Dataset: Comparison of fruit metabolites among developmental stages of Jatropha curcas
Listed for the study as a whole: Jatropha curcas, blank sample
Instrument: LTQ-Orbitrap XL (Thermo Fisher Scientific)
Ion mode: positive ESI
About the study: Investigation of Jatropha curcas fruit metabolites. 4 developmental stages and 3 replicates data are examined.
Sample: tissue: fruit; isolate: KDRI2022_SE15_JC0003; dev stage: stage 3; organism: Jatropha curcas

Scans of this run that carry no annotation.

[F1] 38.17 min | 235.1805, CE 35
* 86.0477 100
* 87.0784 6

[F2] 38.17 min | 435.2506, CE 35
* 155.0639 2
* 173.0449 2
* 245.2659 8
* 263.1467 13
* 337.3124 42
* 416.9705 100

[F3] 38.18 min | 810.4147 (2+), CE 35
* 666.1921 16
* 667.0701 3
* 680.1722 58
* 681.0280 11
* 722.6918 14
* 723.5076 3
* 736.6946 100
* 737.5294 21
* 788.2378 16
* 788.9378 6
* 793.9676 5
* 801.8598 34
* 802.5031 27
* 994.4180 5
* 995.4932 3
* 1065.4805 8
* 1066.5288 8
* 1164.5004 19
* 1165.5417 18
* 1166.5277 5
* 1221.4767 7
* 1222.5503 8

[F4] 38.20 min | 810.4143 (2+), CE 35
* 665.8395 12
* 666.6262 15
* 679.8661 47
* 680.5346 44
* 681.4696 6
* 722.6594 22
* 723.5193 6
* 727.6402 6
* 736.3431 100
* 737.1368 93
* 788.1275 24
* 789.2162 6
* 792.8386 6
* 793.5931 10
* 801.8894 19
* 994.3757 7
* 1065.5029 13
* 1066.4824 8
* 1164.4333 32
* 1165.5261 21
* 1221.5228 15
* 1222.4872 9

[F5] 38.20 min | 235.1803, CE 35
* 86.0470 100
* 87.1255 6

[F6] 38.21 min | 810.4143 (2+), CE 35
* 456.2584 4
* 666.0644 20
* 680.0463 73
* 681.0143 16
* 722.3325 10
* 723.1132 15
* 728.0330 7
* 736.3589 98
* 737.1390 100
* 787.8593 13
* 788.5311 16
* 793.1481 8
* 794.0733 5
* 801.8970 51
* 994.3939 7
* 1065.5391 13
* 1066.4312 9
* 1164.4637 29
* 1165.5325 17
* 1166.5548 7
* 1221.5187 12
* 1222.5450 7

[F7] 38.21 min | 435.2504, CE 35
* 155.0220 6
* 169.0231 3
* 173.1552 2
* 245.1884 13
* 263.2451 26
* 337.2234 88
* 416.3983 17
* 417.0464 100

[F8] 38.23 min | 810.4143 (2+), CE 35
* 308.2113 3
* 666.1174 13
* 667.0316 3
* 679.8161 26
* 680.5871 31
* 722.6285 14
* 727.7336 4
* 736.5734 100
* 737.5283 16
* 788.1352 15
* 793.1684 5
* 794.0334 3
* 801.8754 13
* 994.3970 4
* 995.5039 3
* 1065.4216 9
* 1066.4454 4
* 1164.4082 17
* 1165.4845 13
* 1166.5245 4
* 1221.4436 7
* 1222.4653 5

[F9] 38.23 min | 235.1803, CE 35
* 86.0189 100
* 87.0418 6

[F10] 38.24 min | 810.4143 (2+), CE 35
* 665.8341 11
* 666.6708 15
* 679.8657 51
* 680.6463 51
* 722.4006 14
* 723.2578 13
* 736.3371 100
* 737.0895 98
* 738.0896 8
* 788.1212 30
* 793.0871 9
* 794.0685 7
* 801.8223 42
* 802.5384 9
* 994.4234 7
* 1065.4824 14
* 1066.4768 7
* 1164.4800 33
* 1165.4452 19
* 1166.4434 8
* 1221.5186 12
* 1222.5437 7

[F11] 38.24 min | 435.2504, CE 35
* 155.0811 3
* 169.0649 3
* 173.1321 3
* 263.2006 28
* 337.2722 86
* 416.3977 16
* 417.0729 100

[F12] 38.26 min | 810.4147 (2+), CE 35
* 308.3207 3
* 665.8417 10
* 666.5409 8
* 680.0576 51
* 681.0477 10
* 722.6768 11
* 723.4760 4
* 727.7686 3
* 736.5369 100
* 737.5122 20
* 788.1071 16
* 793.0790 5
* 793.9945 5
* 801.9969 13
* 994.3445 4
* 1065.4874 8
* 1066.5707 4
* 1164.4971 19
* 1165.4392 12
* 1166.4756 5
* 1221.4922 6
* 1222.4789 5

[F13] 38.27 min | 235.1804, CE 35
* 86.0544 100
* 87.0823 6

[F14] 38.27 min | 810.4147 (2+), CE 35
* 308.2205 3
* 666.1102 12
* 667.0959 3
* 680.0261 45
* 681.0585 9
* 722.6456 12
* 727.7077 3
* 736.6051 100
* 737.5693 16
* 788.0219 14
* 788.9678 7
* 793.4194 6
* 801.7358 22
* 802.4479 7
* 994.3765 4
* 1065.4456 7
* 1066.5237 5
* 1164.4746 19
* 1165.5770 11
* 1166.4424 4
* 1221.5745 7
* 1222.4731 6

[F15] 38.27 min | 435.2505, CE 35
* 155.0990 3
* 169.0136 2
* 173.1221 2
* 245.2651 11
* 263.2486 26
* 337.2473 89
* 416.4605 15
* 417.0912 100

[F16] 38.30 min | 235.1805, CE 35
* 86.0464 100
* 87.0829 6

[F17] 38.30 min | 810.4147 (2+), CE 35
* 665.8163 9
* 666.5422 7
* 679.7786 27
* 680.4931 27
* 681.4382 4
* 722.3577 5
* 723.0200 9
* 727.8713 4
* 736.6038 100
* 737.6819 24
* 788.0495 14
* 793.5372 6
* 801.3707 4
* 802.0389 28
* 994.4497 4
* 1065.3938 7
* 1066.4799 5
* 1164.4630 17
* 1165.4662 10
* 1166.4441 5
* 1221.4832 8
* 1222.5383 4

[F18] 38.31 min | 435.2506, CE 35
* 169.0189 2
* 245.2988 12
* 263.2816 30
* 337.2244 85
* 416.9819 100

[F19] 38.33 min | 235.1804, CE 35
* 86.0205 100
* 87.0572 6

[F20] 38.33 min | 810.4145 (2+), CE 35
* 665.8669 11
* 666.5864 11
* 680.0807 87
* 680.9321 14
* 722.3704 12
* 723.1238 11
* 736.3469 82
* 737.0147 100
* 737.9966 8
* 787.7777 14
* 788.3920 14
* 789.0815 7
* 793.1810 8
* 801.7491 44
* 802.4957 15
* 994.3810 7
* 1065.5525 11
* 1066.5737 7
* 1164.5225 34
* 1165.5354 18
* 1221.4861 13
* 1222.5044 8

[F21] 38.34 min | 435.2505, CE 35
* 155.0154 3
* 168.9717 2
* 173.0070 3
* 245.2061 13
* 263.2428 23
* 337.2667 72
* 416.9853 100

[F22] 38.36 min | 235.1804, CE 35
* 86.0734 100
* 87.0548 6

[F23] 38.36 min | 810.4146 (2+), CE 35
* 308.2090 2
* 666.0864 12
* 667.0393 3
* 679.7863 27
* 680.6197 30
* 722.5948 10
* 723.4739 3
* 736.5702 100
* 737.5339 18
* 787.7843 7
* 788.5527 10
* 793.6295 5
* 801.9214 26
* 994.4099 4
* 995.4648 3
* 1065.4210 8
* 1066.4033 5
* 1164.4536 19
* 1165.4463 11
* 1166.4392 4
* 1221.5208 6
* 1222.5114 5

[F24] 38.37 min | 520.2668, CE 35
* 335.2758 100
* 502.1547 12

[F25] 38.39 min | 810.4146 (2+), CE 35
* 308.1639 3
* 665.9553 8
* 666.6268 5
* 680.0771 41
* 681.0612 10
* 722.6889 11
* 728.1394 3
* 735.9915 3
* 736.7643 100
* 788.1151 12
* 789.2200 3
* 793.1253 4
* 794.0335 3
* 801.7124 9
* 994.4374 4
* 1065.4829 7
* 1066.5579 4
* 1164.4408 15
* 1165.5217 10
* 1166.5542 3
* 1221.4963 6
* 1222.4999 5

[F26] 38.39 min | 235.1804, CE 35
* 86.0708 100
* 87.0920 6

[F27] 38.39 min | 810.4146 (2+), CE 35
* 666.0831 11
* 666.9996 3
* 679.7667 27
* 680.3817 16
* 681.0411 12
* 722.5856 10
* 723.5264 3
* 727.9520 4
* 736.6279 100
* 737.5809 19
* 788.0834 15
* 789.0129 4
* 793.6650 4
* 801.9030 30
* 994.3651 4
* 1065.4321 7
* 1066.4324 4
* 1164.4285 18
* 1165.4396 11
* 1166.4011 4
* 1221.4600 7
* 1222.5266 5

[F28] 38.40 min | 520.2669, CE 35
* 335.2610 100
* 502.0718 13

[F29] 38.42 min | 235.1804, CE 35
* 86.0693 100
* 87.1161 6

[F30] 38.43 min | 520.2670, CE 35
* 335.2802 100
* 336.2849 2
* 502.0799 10
